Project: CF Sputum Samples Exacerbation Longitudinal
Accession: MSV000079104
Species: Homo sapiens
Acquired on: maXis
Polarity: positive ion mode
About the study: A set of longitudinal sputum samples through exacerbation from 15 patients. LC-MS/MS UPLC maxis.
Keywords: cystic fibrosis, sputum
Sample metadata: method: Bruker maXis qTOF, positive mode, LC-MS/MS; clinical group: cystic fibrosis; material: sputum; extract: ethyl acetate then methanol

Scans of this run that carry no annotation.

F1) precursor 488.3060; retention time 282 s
488.303 (100) | 294.902 (49) | 312.918 (33) | 421.867 (27) | 274.183 (25) | 417.834 (25) | 180.965 (25) | 341.867 (22) |
207.112 (21) | 276.891 (21) | 174.069 (21) | 226.120 (21) | 331.217 (21) | 295.348 (20) | 316.845 (20) | 445.135 (20) |
368.885 (20) | 437.780 (20) | 460.880 (20) | 353.230 (19) | 370.891 (18) | 354.335 (18)

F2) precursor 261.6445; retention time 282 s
236.951 (100) | 218.938 (55) | 98.987 (43) | 200.929 (43) | 237.955 (36) | 97.996 (27) | 134.978 (26) | 144.000 (26) |
160.987 (26) | 192.959 (25) | 255.922 (25) | 224.961 (24) | 106.961 (24) | 196.171 (24) | 204.924 (24) | 215.090 (24) |
226.929 (24) | 196.988 (23) | 157.000 (23) | 254.964 (23) | 133.983 (22) | 135.008 (22)

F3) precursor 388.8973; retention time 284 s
149.026 (100) | 294.905 (57) | 260.910 (44) | 330.381 (40) | 267.919 (38) | 140.139 (37) | 314.922 (37) | 287.115 (36) |
314.377 (36) | 284.968 (35) | 299.911 (34) | 380.383 (33) | 246.900 (33) | 293.879 (33) | 312.376 (33) | 300.928 (32) |
333.256 (31) | 161.959 (30) | 312.320 (30) | 316.842 (30) | 295.905 (29) | 213.127 (29)

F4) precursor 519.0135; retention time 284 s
507.508 (100) | 385.841 (59) | 451.497 (52) | 442.489 (51) | 452.008 (42) | 348.857 (38) | 498.503 (35) | 392.346 (33) |
367.866 (32) | 346.689 (32) | 395.470 (30) | 480.490 (29) | 433.485 (28) | 376.983 (27) | 408.852 (26) | 184.082 (26) |
370.868 (26) | 388.888 (26) | 465.832 (26) | 474.848 (26) | 507.545 (26) | 378.844 (26)

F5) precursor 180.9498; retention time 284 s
134.944 (100) | 176.983 (61) | 122.949 (44) | 136.974 (30) | 116.929 (27) | 130.971 (26) | 132.965 (26) | 151.024 (26) |
141.000 (25) | 101.950 (24) | 136.076 (24) | 152.962 (24) | 138.942 (23) | 110.979 (22) | 169.028 (22) | 115.058 (21) |
150.985 (21) | 140.961 (19) | 150.951 (18) | 117.930 (17) | 160.958 (15) | 121.113 (8)

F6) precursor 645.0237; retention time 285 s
645.023 (100) | 569.355 (59) | 304.151 (58) | 538.357 (51) | 188.102 (50) | 532.817 (45) | 396.183 (43) | 561.061 (43) |
626.371 (42) | 417.834 (42) | 498.138 (42) | 186.120 (41) | 193.094 (40) | 428.869 (40) | 207.115 (39) | 496.810 (39) |
341.149 (38) | 276.131 (37) | 215.134 (36) | 244.088 (36) | 308.977 (36) | 464.956 (36)

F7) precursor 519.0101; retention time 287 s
451.496 (100) | 442.490 (52) | 498.501 (49) | 507.503 (41) | 426.852 (30) | 332.355 (27) | 452.019 (27) | 413.007 (26) |
446.871 (26) | 243.945 (25) | 423.839 (25) | 455.049 (25) | 252.179 (25) | 392.369 (25) | 388.143 (25) | 472.865 (23) |
480.467 (23) | 451.372 (23) | 395.481 (23) | 424.987 (23) | 442.846 (23) | 188.996 (22)

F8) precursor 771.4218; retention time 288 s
155.119 (100) | 684.413 (100) | 596.740 (97) | 603.292 (97) | 413.205 (95) | 330.135 (89) | 634.230 (88) | 584.802 (83) |
668.255 (80) | 527.835 (79) | 599.802 (77) | 495.813 (73) | 634.711 (73) | 748.954 (73) | 733.410 (70) | 271.173 (68) |
585.331 (68) | 726.728 (68) | 101.071 (67) | 543.973 (67) | 231.167 (65) | 626.764 (64)

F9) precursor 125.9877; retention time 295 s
120.945 (100)

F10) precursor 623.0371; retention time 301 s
623.041 (100) | 540.018 (75) | 506.841 (54) | 477.995 (42) | 558.031 (36) | 567.936 (34) | 411.875 (31) | 333.954 (27) |
483.789 (27) | 455.503 (27) | 490.805 (26) | 393.971 (26) | 126.098 (25) | 448.864 (25) | 294.896 (24) | 430.350 (24) |
396.979 (24) | 472.228 (24) | 570.211 (24) | 486.884 (23) | 166.088 (22) | 246.079 (22)

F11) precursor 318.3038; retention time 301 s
132.103 (100) | 150.115 (84) | 318.302 (58) | 274.276 (44) | 242.252 (30) | 151.115 (21) | 272.272 (21) | 275.280 (19) |
114.094 (18) | 254.948 (14) | 260.903 (14) | 174.905 (14) | 212.923 (14) | 177.064 (14) | 186.088 (14) | 261.009 (14) |
256.267 (13) | 261.884 (13) | 115.094 (13) | 299.914 (13) | 255.130 (12) | 278.915 (12)

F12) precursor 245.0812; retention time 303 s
230.936 (100) | 101.950 (59) | 199.010 (54) | 200.949 (52) | 240.951 (51) | 237.946 (50) | 132.937 (50) | 239.942 (49) |
178.894 (48) | 152.950 (47) | 175.076 (47) | 112.988 (46) | 195.909 (46) | 194.913 (43) | 199.935 (43) | 131.971 (40) |
203.920 (40) | 218.945 (40) | 120.879 (37) | 177.958 (37) | 188.908 (37) | 239.055 (36)

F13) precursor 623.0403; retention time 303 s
623.042 (100) | 540.011 (61) | 393.977 (41) | 420.470 (38) | 290.006 (32) | 166.086 (30) | 528.800 (29) | 539.277 (29) |
509.798 (28) | 512.791 (28) | 458.290 (27) | 475.994 (27) | 491.352 (27) | 213.144 (26) | 404.233 (25) | 594.341 (25) |
425.841 (24) | 169.105 (23) | 425.283 (23) | 510.841 (23) | 597.270 (23) | 477.997 (21)

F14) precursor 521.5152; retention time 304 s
451.996 (100) | 498.503 (98) | 442.488 (94) | 451.493 (85) | 424.490 (83) | 425.841 (73) | 434.053 (70) | 380.197 (68) |
395.981 (67) | 129.101 (63) | 428.853 (63) | 498.997 (59) | 386.995 (58) | 388.822 (56) | 368.003 (54) | 508.002 (54) |
339.985 (53) | 405.010 (52) | 508.518 (51) | 463.336 (50) | 482.533 (50) | 467.504 (48)

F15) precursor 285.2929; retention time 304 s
240.235 (100) | 241.243 (45) | 242.235 (41) | 160.996 (35) | 251.913 (34) | 214.932 (32) | 224.889 (32) | 109.103 (30) |
198.916 (30) | 220.911 (30) | 234.919 (29) | 191.932 (29) | 233.904 (28) | 145.017 (27) | 215.890 (27) | 250.957 (27) |
144.967 (26) | 216.933 (26) | 225.908 (26) | 226.929 (26) | 238.957 (26) | 260.916 (26)

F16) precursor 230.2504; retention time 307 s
212.923 (100) | 151.009 (41) | 156.918 (36) | 114.922 (34) | 110.975 (33) | 168.923 (33) | 116.931 (33) | 115.971 (32) |
192.912 (32) | 170.963 (32) | 173.938 (32) | 107.085 (31) | 200.944 (31) | 202.943 (31) | 141.078 (31) | 160.908 (31) |
97.994 (29) | 146.917 (29) | 169.914 (29) | 187.958 (29) | 164.931 (28) | 123.079 (27)

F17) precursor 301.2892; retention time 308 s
240.234 (100) | 232.931 (30) | 212.919 (25) | 252.916 (21) | 158.928 (20) | 241.240 (20) | 193.886 (19) | 221.925 (19) |
244.029 (18) | 204.938 (18) | 246.885 (18) | 224.892 (17) | 203.094 (17) | 229.925 (16) | 203.911 (16) | 144.031 (15) |
116.935 (15) | 194.910 (14) | 214.958 (14) | 221.002 (14) | 239.942 (14) | 95.080 (14)

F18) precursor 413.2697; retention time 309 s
290.901 (100) | 368.887 (78) | 352.870 (74) | 292.909 (73) | 370.888 (72) | 256.887 (71) | 342.209 (64) | 326.863 (60) |
334.865 (58) | 371.887 (57) | 301.149 (51) | 335.875 (51) | 394.841 (50) | 140.967 (48) | 316.847 (47) | 329.907 (46) |
359.878 (46) | 314.855 (41) | 360.252 (41) | 411.169 (41) | 336.384 (40) | 338.860 (40)

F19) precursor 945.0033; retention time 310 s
945.012 (100) | 423.365 (82) | 159.035 (42) | 442.386 (41) | 441.368 (40) | 261.228 (38) | 327.162 (32) | 141.019 (32) |
424.370 (30) | 348.180 (30) | 586.252 (29) | 628.714 (29) | 619.422 (28) | 367.331 (27) | 147.064 (27) | 851.098 (26) |
703.185 (25) | 160.030 (25) | 409.170 (25) | 721.718 (25) | 129.067 (24) | 884.058 (24)

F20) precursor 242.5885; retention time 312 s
161.122 (100) | 125.036 (61) | 204.955 (54) | 160.990 (53) | 226.956 (47) | 200.001 (44) | 231.933 (44) | 185.903 (44) |
193.953 (43) | 231.028 (43) | 230.934 (42) | 170.966 (41) | 109.098 (41) | 157.016 (41) | 183.952 (40) | 140.965 (39) |
204.918 (39) | 98.057 (38) | 218.960 (38) | 91.051 (37) | 183.073 (36) | 176.083 (35)

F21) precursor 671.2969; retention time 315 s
671.301 (100) | 120.081 (40) | 136.078 (38) | 436.266 (31) | 457.834 (31) | 487.372 (29) | 199.114 (27) | 218.086 (27) |
197.173 (26) | 533.759 (25) | 562.741 (25) | 564.305 (24) | 433.257 (24) | 499.098 (24) | 563.402 (24) | 600.733 (24) |
169.103 (23) | 534.803 (23) | 228.076 (23) | 535.277 (23) | 262.121 (22) | 468.805 (22)

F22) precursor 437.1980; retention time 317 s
437.194 (100) | 361.878 (33) | 293.869 (29) | 337.381 (29) | 339.398 (27) | 372.887 (27) | 388.370 (26) | 381.872 (26) |
364.852 (25) | 368.137 (24) | 342.883 (24) | 260.225 (23) | 336.866 (23) | 403.277 (23) | 261.044 (22) | 306.885 (22) |
357.214 (21) | 168.041 (20) | 189.176 (20) | 149.096 (20) | 358.065 (20) | 411.847 (20)

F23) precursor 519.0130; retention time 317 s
498.495 (100) | 444.223 (92) | 442.491 (83) | 395.488 (82) | 451.493 (74) | 480.483 (53) | 457.792 (50) | 453.264 (49) |
442.808 (48) | 481.009 (47) | 516.499 (47) | 168.984 (46) | 424.278 (45) | 462.997 (45) | 378.356 (44) | 425.848 (44) |
461.080 (44) | 463.824 (44) | 449.960 (43) | 482.804 (43) | 508.007 (42) | 137.132 (40)

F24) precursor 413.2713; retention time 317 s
119.087 (100) | 121.106 (61) | 368.893 (50) | 334.860 (49) | 292.910 (44) | 370.884 (41) | 359.893 (39) | 329.853 (34) |
341.881 (34) | 294.838 (33) | 275.898 (32) | 301.140 (32) | 122.032 (31) | 354.886 (31) | 385.739 (30) | 331.373 (30) |
214.093 (29) | 302.896 (29) | 316.864 (29) | 336.892 (29) | 205.203 (29) | 355.223 (29)

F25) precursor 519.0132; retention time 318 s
424.481 (100) | 498.498 (97) | 507.504 (79) | 442.493 (72) | 474.831 (59) | 453.221 (52) | 451.504 (47) | 395.977 (46) |
404.485 (46) | 386.185 (43) | 480.480 (41) | 351.829 (40) | 413.351 (40) | 407.007 (39) | 226.147 (37) | 429.818 (37) |
489.597 (37) | 368.885 (36) | 438.797 (36) | 437.135 (35) | 494.785 (35) | 385.216 (34)

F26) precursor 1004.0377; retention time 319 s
943.988 (100) | 893.397 (44) | 945.010 (36) | 136.076 (29) | 120.079 (29) | 996.711 (28) | 822.761 (28) | 503.366 (27) |
141.019 (26) | 387.218 (24) | 592.823 (24) | 824.115 (24) | 675.182 (23) | 852.167 (22) | 835.184 (22) | 944.173 (20) |
853.789 (19) | 946.045 (19) | 928.632 (18) | 536.249 (18) | 809.808 (17) | 890.146 (17)

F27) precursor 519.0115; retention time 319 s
442.490 (100) | 498.501 (81) | 451.511 (76) | 507.507 (50) | 436.823 (45) | 462.967 (41) | 340.980 (38) | 328.394 (38) |
454.001 (37) | 372.975 (35) | 475.898 (35) | 306.094 (35) | 442.205 (35) | 443.013 (34) | 479.879 (34) | 489.496 (34) |
315.904 (33) | 325.182 (32) | 439.811 (31) | 493.834 (31) | 513.066 (31) | 390.098 (30)

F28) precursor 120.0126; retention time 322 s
116.936 (100) | 117.932 (79) | 107.070 (52)

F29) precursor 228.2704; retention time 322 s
228.272 (100) | 164.929 (56) | 191.943 (56) | 116.938 (55) | 107.052 (52) | 106.961 (51) | 97.990 (49) | 122.949 (49) |
153.024 (49) | 200.949 (49) | 177.985 (48) | 154.975 (47) | 148.957 (43) | 183.957 (40) | 209.036 (40) | 148.933 (39) |
138.103 (38) | 194.935 (38) | 182.936 (37) | 212.924 (33) | 137.018 (32) | 216.938 (30)

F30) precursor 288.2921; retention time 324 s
288.291 (100) | 230.930 (99) | 239.936 (66) | 160.043 (60) | 231.903 (60) | 180.933 (59) | 168.929 (57) | 230.889 (56) |
203.924 (55) | 186.939 (54) | 234.956 (53) | 257.932 (51) | 260.929 (50) | 102.090 (49) | 188.974 (49) | 256.958 (49) |
195.903 (47) | 216.941 (45) | 198.920 (45) | 259.077 (45) | 188.922 (44) | 237.887 (44)

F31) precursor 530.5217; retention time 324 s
437.204 (100) | 481.904 (55) | 419.328 (49) | 433.983 (49) | 459.991 (49) | 519.514 (48) | 456.234 (48) | 430.866 (46) |
424.512 (45) | 165.133 (44) | 451.498 (44) | 337.392 (43) | 520.295 (43) | 480.485 (42) | 306.986 (41) | 364.898 (41) |
528.224 (41) | 208.116 (39) | 475.807 (39) | 528.027 (39) | 451.841 (37) | 371.884 (36)

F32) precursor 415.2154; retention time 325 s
119.088 (100) | 135.082 (45) | 120.091 (26) | 91.056 (24) | 129.103 (24) | 319.878 (23) | 310.894 (23) | 324.877 (22) |
107.085 (20) | 228.978 (20) | 375.902 (20) | 287.929 (19) | 372.888 (19) | 312.915 (19) | 330.341 (19) | 409.850 (19) |
121.102 (18) | 335.866 (18) | 208.975 (18) | 281.348 (18) | 302.896 (18) | 347.850 (18)

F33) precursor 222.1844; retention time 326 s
158.971 (100) | 116.932 (68) | 134.945 (51) | 150.956 (31) | 163.943 (30) | 163.964 (29) | 155.923 (29) | 123.944 (28) |
180.952 (28) | 152.956 (28) | 162.936 (27) | 142.960 (27) | 140.959 (26) | 176.989 (26) | 125.937 (25) | 159.927 (25) |
122.950 (25) | 170.963 (24) | 201.997 (24) | 172.986 (22) | 156.971 (22) | 179.920 (22)

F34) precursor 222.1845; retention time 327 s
116.929 (100) | 140.958 (60) | 158.973 (46) | 134.939 (39) | 138.970 (35) | 166.004 (35) | 200.955 (34) | 107.083 (33) |
176.914 (33) | 176.982 (32) | 118.928 (31) | 120.951 (31) | 210.904 (30) | 164.977 (30) | 150.948 (29) | 192.962 (29) |
122.949 (28) | 158.927 (28) | 124.989 (26) | 141.963 (26) | 152.953 (26) | 161.896 (25)

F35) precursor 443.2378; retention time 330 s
443.235 (100) | 399.179 (30) | 338.863 (18) | 300.166 (17) | 368.866 (17) | 314.822 (16) | 339.857 (16) | 204.938 (14) |
343.167 (14) | 426.836 (14) | 240.032 (14) | 273.890 (13) | 419.043 (13) | 435.074 (13) | 259.056 (13) | 259.933 (13) |
308.376 (13) | 135.003 (12) | 341.234 (12) | 207.942 (12) | 363.827 (12) | 386.036 (12)

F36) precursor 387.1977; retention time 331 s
175.017 (100) | 331.135 (36) | 231.080 (26) | 275.071 (20) | 245.059 (13) | 276.899 (10) | 227.057 (9) | 193.031 (9) |
323.898 (9) | 300.901 (8) | 329.896 (8) | 336.895 (8) | 281.902 (8) | 324.855 (7) | 337.886 (7) | 187.018 (7) |
335.221 (7) | 339.868 (7) | 149.032 (6) | 238.121 (6) | 370.891 (6) | 147.117 (6)

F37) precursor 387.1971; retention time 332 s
175.019 (100) | 331.134 (43) | 231.087 (31) | 370.883 (27) | 311.905 (21) | 329.893 (21) | 136.055 (20) | 340.389 (19) |
260.909 (18) | 262.913 (18) | 302.889 (17) | 333.143 (17) | 166.088 (17) | 344.883 (17) | 181.024 (16) | 211.104 (16) |
353.073 (16) | 377.339 (16) | 197.934 (16) | 206.065 (16) | 257.066 (16) | 325.286 (16)

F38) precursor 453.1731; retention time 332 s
352.878 (100) | 336.891 (80) | 341.819 (56) | 203.060 (53) | 176.094 (53) | 318.157 (53) | 136.076 (50) | 356.879 (50) |
261.160 (47) | 212.927 (46) | 300.873 (46) | 286.947 (44) | 388.888 (44) | 216.941 (44) | 110.073 (43) | 333.826 (43) |
348.879 (42) | 207.995 (41) | 297.088 (41) | 318.853 (41) | 382.872 (41) | 252.941 (40)

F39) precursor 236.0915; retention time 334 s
182.936 (100) | 175.904 (72) | 153.949 (51) | 99.989 (48) | 175.123 (48) | 194.949 (47) | 226.025 (47) | 191.944 (46) |
171.933 (43) | 128.011 (41) | 123.040 (39) | 149.018 (39) | 186.920 (39) | 227.067 (39) | 128.990 (37) | 177.088 (37) |
207.015 (37) | 216.921 (37) | 218.936 (36) | 193.944 (34) | 170.958 (33) | 192.942 (33)

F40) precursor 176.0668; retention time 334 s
156.961 (100) | 140.960 (99) | 149.063 (98) | 138.952 (78) | 116.931 (73) | 170.975 (55) | 152.960 (53) | 88.953 (51) |
118.930 (50) | 134.996 (50) | 154.973 (49) | 128.941 (48) | 171.959 (48) | 121.031 (46) | 139.953 (44) | 165.154 (42) |
144.000 (41) | 150.069 (37) | 122.949 (36) | 153.963 (35) | 157.979 (34) | 140.915 (33)

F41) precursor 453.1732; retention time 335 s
453.169 (100) | 341.238 (58) | 352.887 (50) | 323.232 (45) | 371.888 (45) | 350.863 (44) | 434.877 (43) | 251.863 (41) |
320.879 (41) | 238.087 (40) | 231.924 (39) | 213.985 (38) | 359.131 (38) | 386.897 (38) | 357.865 (37) | 370.263 (36) |
197.114 (36) | 334.893 (36) | 335.855 (36) | 393.904 (36) | 189.021 (35) | 321.378 (35)

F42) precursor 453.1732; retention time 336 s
453.169 (100) | 352.879 (36) | 320.907 (33) | 429.909 (31) | 410.386 (28) | 332.907 (26) | 353.882 (26) | 140.143 (26) |
435.992 (26) | 135.006 (25) | 341.229 (24) | 254.939 (24) | 124.998 (22) | 425.829 (22) | 183.062 (21) | 302.183 (21) |
371.881 (21) | 382.206 (21) | 343.277 (21) | 334.823 (20) | 358.879 (20) | 256.887 (20)

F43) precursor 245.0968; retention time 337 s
135.081 (100) | 107.087 (60) | 98.975 (38) | 110.976 (21) | 155.004 (21) | 212.921 (20) | 128.988 (17) | 172.070 (17) |
209.052 (16) | 203.140 (16) | 190.943 (16) | 123.037 (14) | 132.035 (14) | 123.121 (14) | 181.072 (14) | 150.050 (13) |
148.048 (13) | 185.909 (13) | 133.111 (13) | 143.049 (13) | 227.061 (13) | 101.958 (13)

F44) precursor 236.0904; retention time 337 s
200.943 (100) | 135.082 (77) | 107.086 (71) | 98.976 (71) | 191.943 (47) | 212.964 (47) | 133.047 (43) | 182.935 (43) |
107.109 (42) | 137.926 (42) | 132.014 (41) | 155.029 (41) | 137.090 (40) | 111.021 (40) | 141.049 (39) | 108.092 (38) |
218.932 (38) | 110.979 (36) | 124.996 (36) | 146.925 (36) | 175.928 (36) | 173.932 (34)

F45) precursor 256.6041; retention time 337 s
135.082 (100) | 107.086 (90) | 98.975 (68) | 234.942 (36) | 174.973 (36) | 155.001 (35) | 119.088 (35) | 216.945 (32) |
124.992 (31) | 204.916 (29) | 140.988 (29) | 115.032 (25) | 156.049 (25) | 205.940 (24) | 143.087 (22) | 177.093 (22) |
178.067 (22) | 209.024 (21) | 233.077 (21) | 143.953 (21) | 131.042 (21) | 136.082 (21)

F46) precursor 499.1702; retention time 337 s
437.199 (100) | 185.011 (69) | 124.991 (60) | 471.173 (43) | 143.005 (41) | 277.077 (32) | 231.022 (27) | 234.052 (27) |
365.097 (25) | 98.974 (25) | 251.067 (25) | 110.977 (24) | 251.989 (24) | 174.150 (23) | 259.068 (22) | 374.849 (22) |
249.079 (22) | 364.993 (22) | 152.987 (21) | 136.992 (20) | 186.020 (20) | 126.984 (20)

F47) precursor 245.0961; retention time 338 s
107.086 (100) | 135.082 (99) | 119.090 (92) | 128.987 (82) | 221.929 (80) | 133.070 (79) | 172.063 (71) | 140.986 (69) |
240.940 (64) | 110.979 (62) | 206.920 (62) | 230.941 (55) | 112.958 (54) | 194.918 (54) | 243.289 (52) | 200.924 (50) |
143.993 (47) | 178.064 (47) | 212.918 (47) | 98.974 (45) | 163.908 (45) | 170.927 (44)

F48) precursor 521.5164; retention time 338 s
424.477 (100) | 442.498 (62) | 395.486 (58) | 451.493 (55) | 508.006 (54) | 480.467 (48) | 498.507 (44) | 436.840 (39) |
438.201 (38) | 371.413 (35) | 424.516 (35) | 433.001 (33) | 455.151 (32) | 404.869 (31) | 443.013 (31) | 97.068 (30) |
175.086 (29) | 402.794 (29) | 452.002 (29) | 461.008 (29) | 404.489 (28) | 444.527 (28)

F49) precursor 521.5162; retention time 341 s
442.499 (100) | 507.512 (86) | 498.500 (82) | 451.494 (69) | 424.477 (65) | 414.189 (56) | 348.994 (52) | 426.482 (48) |
395.477 (46) | 352.177 (42) | 480.477 (42) | 360.842 (42) | 505.521 (42) | 427.424 (41) | 430.008 (41) | 184.070 (40) |
460.498 (40) | 367.099 (39) | 448.438 (38) | 433.871 (37) | 460.811 (37) | 330.931 (37)

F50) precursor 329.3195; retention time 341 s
268.267 (100) | 269.271 (59) | 244.924 (58) | 245.873 (55) | 163.068 (50) | 308.904 (45) | 283.103 (44) | 255.903 (42) |
260.919 (41) | 274.902 (41) | 195.917 (38) | 136.931 (37) | 303.187 (36) | 204.941 (35) | 292.911 (34) | 232.931 (33) |
252.871 (33) | 276.892 (33) | 198.912 (32) | 211.212 (32) | 280.961 (31) | 295.837 (30)

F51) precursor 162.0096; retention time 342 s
116.931 (100) | 133.982 (92) | 134.942 (91) | 115.972 (67) | 124.976 (64) | 126.975 (61) | 135.105 (60) | 147.042 (56) |
106.965 (54) | 134.101 (53) | 140.028 (53) | 101.950 (51) | 118.068 (48) | 148.113 (46) | 145.082 (44) | 142.982 (43) |
96.988 (42) | 146.086 (42) | 88.953 (39) | 92.056 (39) | 97.958 (38) | 148.950 (30)

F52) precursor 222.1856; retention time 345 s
176.982 (100) | 122.950 (85) | 140.961 (80) | 134.945 (78) | 158.971 (52) | 116.932 (46) | 199.991 (37) | 200.944 (36) |
194.909 (32) | 156.977 (31) | 141.959 (31) | 177.982 (31) | 160.965 (30) | 120.957 (27) | 118.941 (27) | 194.985 (23) |
181.981 (20) | 203.006 (20) | 210.910 (20) | 219.033 (19) | 102.062 (13) | 152.953 (13)

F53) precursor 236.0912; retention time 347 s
135.083 (100) | 218.950 (64) | 210.956 (52) | 140.035 (45) | 213.919 (44) | 216.942 (44) | 148.955 (44) | 185.966 (44) |
191.941 (44) | 107.085 (42) | 150.043 (40) | 114.035 (40) | 143.006 (39) | 170.967 (38) | 131.001 (37) | 178.059 (37) |
222.945 (37) | 229.021 (37) | 152.953 (36) | 196.958 (35) | 98.989 (34) | 110.979 (34)

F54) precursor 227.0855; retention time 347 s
135.084 (100) | 110.976 (94) | 143.997 (55) | 101.951 (52) | 107.086 (51) | 170.077 (42) | 105.074 (41) | 185.021 (41) |
209.052 (39) | 125.058 (37) | 127.982 (37) | 135.006 (36) | 157.103 (36) | 163.938 (35) | 172.040 (35) | 87.017 (34) |
128.989 (34) | 133.068 (34) | 167.979 (34) | 200.944 (34) | 159.990 (32) | 129.024 (31)

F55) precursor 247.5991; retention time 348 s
135.082 (100) | 107.086 (49) | 169.052 (36) | 133.042 (33) | 110.976 (28) | 156.045 (28) | 98.977 (28) | 128.985 (26) |
136.085 (24) | 87.018 (23) | 185.016 (21) | 124.991 (20) | 191.044 (20) | 191.946 (16) | 155.003 (16) | 136.991 (15) |
140.986 (15) | 203.026 (14) | 159.002 (12) | 112.993 (12) | 149.059 (12) | 141.989 (12)

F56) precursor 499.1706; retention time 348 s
453.161 (100) | 293.072 (87) | 319.088 (82) | 235.064 (67) | 471.179 (66) | 337.100 (59) | 231.018 (54) | 251.059 (51) |
289.079 (49) | 203.026 (48) | 365.092 (41) | 215.040 (40) | 166.045 (38) | 309.789 (37) | 247.066 (37) | 233.048 (35) |
438.199 (35) | 227.070 (34) | 355.117 (33) | 185.016 (32) | 411.298 (32) | 414.007 (32)

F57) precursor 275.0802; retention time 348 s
169.052 (100) | 124.994 (77) | 135.081 (75) | 156.044 (63) | 158.062 (50) | 211.987 (49) | 229.991 (49) | 233.056 (49) |
138.032 (47) | 111.023 (44) | 142.129 (41) | 175.068 (40) | 230.931 (40) | 152.043 (39) | 223.956 (38) | 128.986 (37) |
203.024 (37) | 221.035 (37) | 124.032 (36) | 133.048 (36) | 247.044 (36) | 194.941 (35)

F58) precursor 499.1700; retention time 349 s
438.189 (100) | 185.011 (89) | 365.099 (81) | 231.018 (80) | 383.104 (73) | 251.065 (72) | 293.073 (67) | 277.090 (66) |
155.003 (65) | 437.201 (58) | 337.099 (56) | 215.036 (54) | 289.074 (53) | 263.061 (52) | 265.076 (52) | 233.051 (52) |
471.173 (51) | 269.021 (42) | 235.068 (40) | 252.906 (38) | 221.926 (36) | 373.960 (36)

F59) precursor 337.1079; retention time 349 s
284.880 (100) | 294.911 (77) | 312.912 (68) | 238.928 (62) | 258.887 (60) | 267.103 (58) | 254.871 (51) | 308.913 (51) |
276.909 (50) | 178.904 (47) | 255.890 (47) | 292.905 (47) | 310.918 (47) | 262.868 (46) | 299.909 (46) | 277.923 (45) |
156.921 (44) | 233.901 (44) | 251.929 (44) | 328.950 (44) | 120.090 (43) | 140.970 (43)

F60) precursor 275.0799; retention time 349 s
135.082 (100) | 140.993 (49) | 269.916 (44) | 169.056 (43) | 107.087 (42) | 234.956 (40) | 98.975 (36) | 185.017 (34) |
156.043 (32) | 152.949 (32) | 222.994 (30) | 110.973 (29) | 133.098 (27) | 203.931 (27) | 255.133 (26) | 158.995 (25) |
147.040 (25) | 136.044 (24) | 155.006 (24) | 256.945 (23) | 124.992 (23) | 143.009 (23)
